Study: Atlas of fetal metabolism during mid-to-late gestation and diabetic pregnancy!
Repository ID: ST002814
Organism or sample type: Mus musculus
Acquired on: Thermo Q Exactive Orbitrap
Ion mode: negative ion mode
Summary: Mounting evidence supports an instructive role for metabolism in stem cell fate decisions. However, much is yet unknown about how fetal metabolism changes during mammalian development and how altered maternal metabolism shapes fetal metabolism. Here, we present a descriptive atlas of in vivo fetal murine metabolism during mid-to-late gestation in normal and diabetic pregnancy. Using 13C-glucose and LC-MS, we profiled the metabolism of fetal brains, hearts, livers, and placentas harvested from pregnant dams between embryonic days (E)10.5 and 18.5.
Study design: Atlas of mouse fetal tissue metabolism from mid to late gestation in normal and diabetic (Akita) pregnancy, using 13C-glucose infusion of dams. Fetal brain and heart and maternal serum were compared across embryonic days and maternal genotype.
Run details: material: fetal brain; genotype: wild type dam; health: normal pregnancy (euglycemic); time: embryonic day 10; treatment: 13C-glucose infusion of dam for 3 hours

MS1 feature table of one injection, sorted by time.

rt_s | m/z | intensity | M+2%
673 | 215.0916 | 8.3e3 | -
673 | 218.9099 | 7.9e3 | -
677 | 232.9239 | 1.1e5 | -
677 | 198.0145 | 2.5e4 | -
677 | 464.0963 | 1.6e4 | -
677 | 126.0295 | 1.5e4 | -
677 | 258.9026 | 1.3e4 | -
677 | 230.9036 | 1.3e4 | -
677 | 155.9457 | 1.2e4 | -
677 | 216.9149 | 1.1e4 | -
677 | 234.9205 | 1.0e4 | -
681 | 182.8986 | 7.7e4 | -
681 | 224.9149 | 6.9e4 | -
681 | 310.9014 | 2.9e4 | -
681 | 116.9816 | 1.6e4 | -
681 | 242.9132 | 1.4e4 | -
681 | 282.9056 | 1.4e4 | -
681 | 189.0031 | 1.2e4 | -
681 | 210.9307 | 1.0e4 | -
681 | 164.0340 | 9.7e3 | -
681 | 316.0440 | 8.2e3 | -
681 | 165.9963 | 8.1e3 | -
684 | 176.9409 | 5.6e4 | -
684 | 338.9879 | 2.4e4 | -
684 | 159.1127 | 1.8e4 | -
684 | 310.8773 | 1.1e4 | -
684 | 185.9411 | 9.8e3 | -
684 | 280.8814 | 9.4e3 | -
684 | 214.9260 | 9.2e3 | -
684 | 167.0525 | 7.7e3 | -
684 | 166.0605 | 7.2e3 | -
688 | 237.8705 | 1.5e5 | -
688 | 234.8714 | 1.3e5 | -
688 | 242.8721 | 8.7e4 | -
688 | 236.8695 | 7.6e4 | -
688 | 318.8475 | 4.7e4 | -
688 | 315.8476 | 3.2e4 | -
688 | 312.8488 | 2.7e4 | -
688 | 197.0081 | 2.6e4 | -
688 | 156.8936 | 2.4e4 | -
688 | 164.8942 | 1.8e4 | -
688 | 182.9419 | 1.2e4 | -
688 | 210.0036 | 1.1e4 | -
691 | 579.0256 | 1.8e5 | 26
691 | 238.8694 | 1.5e5 | -
691 | 129.0180 | 1.3e5 | -
691 | 239.8707 | 8.9e4 | -
691 | 173.0079 | 7.4e4 | -
691 | 585.0458 | 4.5e4 | -
691 | 162.8921 | 4.1e4 | -
691 | 182.9304 | 4.0e4 | -
691 | 582.0354 | 3.8e4 | -
691 | 316.8468 | 3.7e4 | -
691 | 601.0090 | 3.0e4 | -
691 | 160.8913 | 2.9e4 | -
691 | 159.8926 | 2.6e4 | -
691 | 184.8951 | 2.0e4 | -
691 | 584.0423 | 2.0e4 | -
691 | 127.0135 | 1.8e4 | -
691 | 184.9534 | 1.8e4 | -
691 | 182.9472 | 1.7e4 | -
691 | 317.8475 | 1.7e4 | -
691 | 314.8471 | 1.7e4 | -
691 | 320.8498 | 1.6e4 | -
691 | 161.8927 | 1.6e4 | -
691 | 278.8897 | 1.4e4 | -
691 | 158.8918 | 1.3e4 | -
691 | 289.0094 | 1.1e4 | -
691 | 131.0700 | 1.1e4 | -
691 | 622.9904 | 1.1e4 | -
691 | 241.8696 | 1.0e4 | -
691 | 137.9490 | 7.9e3 | -
695 | 163.9978 | 2.4e4 | -
695 | 185.0283 | 2.2e4 | -
695 | 95.0043 | 1.5e4 | -
698 | 94.9916 | 8.3e4 | -
698 | 233.0295 | 5.9e4 | -
698 | 156.0037 | 4.8e4 | -
698 | 521.9819 | 3.9e4 | -
698 | 236.0396 | 2.2e4 | -
698 | 543.9497 | 1.9e4 | -
698 | 145.0128 | 1.9e4 | -
698 | 234.0328 | 1.8e4 | -
698 | 235.0363 | 1.7e4 | -
698 | 280.8726 | 1.4e4 | -
698 | 271.4723 | 1.3e4 | -
698 | 262.9069 | 1.0e4 | -
698 | 112.0390 | 9.7e3 | -
698 | 181.9577 | 8.5e3 | -
702 | 210.9167 | 1.1e4 | -
702 | 416.8334 | 1.1e4 | -
702 | 306.8967 | 1.0e4 | -
702 | 156.9537 | 9.6e3 | -
702 | 330.9129 | 9.5e3 | -
702 | 290.0161 | 9.2e3 | -
706 | 235.9528 | 7.2e4 | -
706 | 171.0287 | 4.4e4 | -
706 | 194.9390 | 3.1e4 | -
706 | 173.0354 | 2.5e4 | -
706 | 313.9302 | 2.4e4 | -
706 | 94.9760 | 1.1e4 | -
706 | 172.0318 | 1.1e4 | -
706 | 256.8897 | 1.1e4 | -
706 | 174.0394 | 9.7e3 | -
706 | 305.9935 | 9.3e3 | -
706 | 189.9575 | 8.6e3 | -
706 | 166.0300 | 8.2e3 | -
706 | 236.9524 | 8.0e3 | -
709 | 323.1452 | 4.7e4 | -
709 | 485.1974 | 2.3e4 | -
709 | 237.0907 | 1.3e4 | -
709 | 214.9329 | 1.2e4 | -
709 | 88.0026 | 1.2e4 | -
709 | 127.0387 | 1.2e4 | -
709 | 328.8781 | 1.1e4 | -
709 | 360.8872 | 9.6e3 | -
709 | 288.8861 | 9.5e3 | -
709 | 352.8950 | 9.3e3 | -
709 | 174.9399 | 9.3e3 | -
709 | 238.9477 | 7.3e3 | -
713 | 94.9916 | 9.9e4 | -
713 | 350.8596 | 2.9e4 | -
713 | 184.9893 | 2.2e4 | -
713 | 274.8802 | 1.8e4 | -
713 | 194.8751 | 1.0e4 | -
713 | 171.9590 | 9.7e3 | -
713 | 336.8677 | 9.0e3 | -
713 | 146.9861 | 8.3e3 | -
716 | 117.9273 | 1.3e5 | -
716 | 290.8932 | 3.5e4 | -
716 | 95.0037 | 2.0e4 | -
716 | 116.9608 | 1.4e4 | -
716 | 116.9412 | 1.3e4 | -
716 | 292.8908 | 1.2e4 | -
716 | 368.8698 | 1.1e4 | -
716 | 176.8941 | 1.1e4 | -
716 | 139.9741 | 1.1e4 | -
716 | 194.9768 | 1.1e4 | -
716 | 173.0171 | 9.2e3 | -
720 | 154.9460 | 1.3e5 | -
720 | 140.9815 | 7.4e4 | -
720 | 192.9104 | 6.5e4 | -
720 | 114.9327 | 5.7e4 | -
720 | 196.9023 | 5.1e4 | -
720 | 118.9255 | 3.3e4 | -
720 | 182.9763 | 1.7e4 | -
720 | 196.8938 | 1.1e4 | -
720 | 386.9852 | 9.7e3 | -
720 | 270.8880 | 9.3e3 | -
720 | 156.9197 | 8.8e3 | -
723 | 173.9564 | 9.5e4 | -
723 | 174.9536 | 6.4e4 | -
723 | 243.0806 | 4.1e4 | -
723 | 115.9193 | 3.0e4 | -
723 | 265.0446 | 2.9e4 | -
723 | 357.0260 | 2.0e4 | -
723 | 327.0310 | 2.0e4 | -
723 | 305.0364 | 1.9e4 | -
723 | 233.9234 | 1.9e4 | -
723 | 321.0139 | 1.6e4 | -
723 | 385.0149 | 1.6e4 | -
723 | 321.0589 | 1.5e4 | -
723 | 281.0303 | 1.5e4 | -
723 | 170.1002 | 1.4e4 | -
723 | 138.9091 | 1.4e4 | -
723 | 345.0285 | 1.3e4 | -
723 | 391.0014 | 1.2e4 | -
723 | 116.9134 | 1.2e4 | -
723 | 476.1443 | 1.1e4 | -
723 | 194.9137 | 1.1e4 | -
723 | 266.0100 | 9.5e3 | -
726 | 265.0565 | 1.3e5 | -
726 | 185.0895 | 1.3e5 | -
726 | 313.1851 | 1.2e5 | -
726 | 203.0877 | 1.1e5 | 16
726 | 219.0654 | 7.4e4 | -
726 | 229.0797 | 6.3e4 | -
726 | 285.0375 | 5.5e4 | -
726 | 287.0385 | 4.6e4 | -
726 | 291.0546 | 4.2e4 | -
726 | 241.0854 | 3.9e4 | -
726 | 309.0524 | 3.5e4 | -
726 | 251.0618 | 3.4e4 | -
726 | 331.1830 | 2.6e4 | -
726 | 269.0725 | 2.5e4 | -
726 | 223.0871 | 2.3e4 | -
726 | 269.0602 | 2.3e4 | -
726 | 281.0215 | 2.0e4 | -
726 | 356.1853 | 1.7e4 | -
726 | 381.2023 | 1.6e4 | -
726 | 334.1411 | 1.6e4 | -
726 | 397.0398 | 1.6e4 | -
726 | 245.0229 | 1.4e4 | -
726 | 143.9142 | 1.4e4 | -
726 | 267.0358 | 1.4e4 | -
726 | 170.0811 | 1.3e4 | -
726 | 433.1436 | 1.2e4 | -
726 | 379.0417 | 1.1e4 | -
726 | 307.0281 | 1.1e4 | -
726 | 260.1286 | 1.1e4 | -
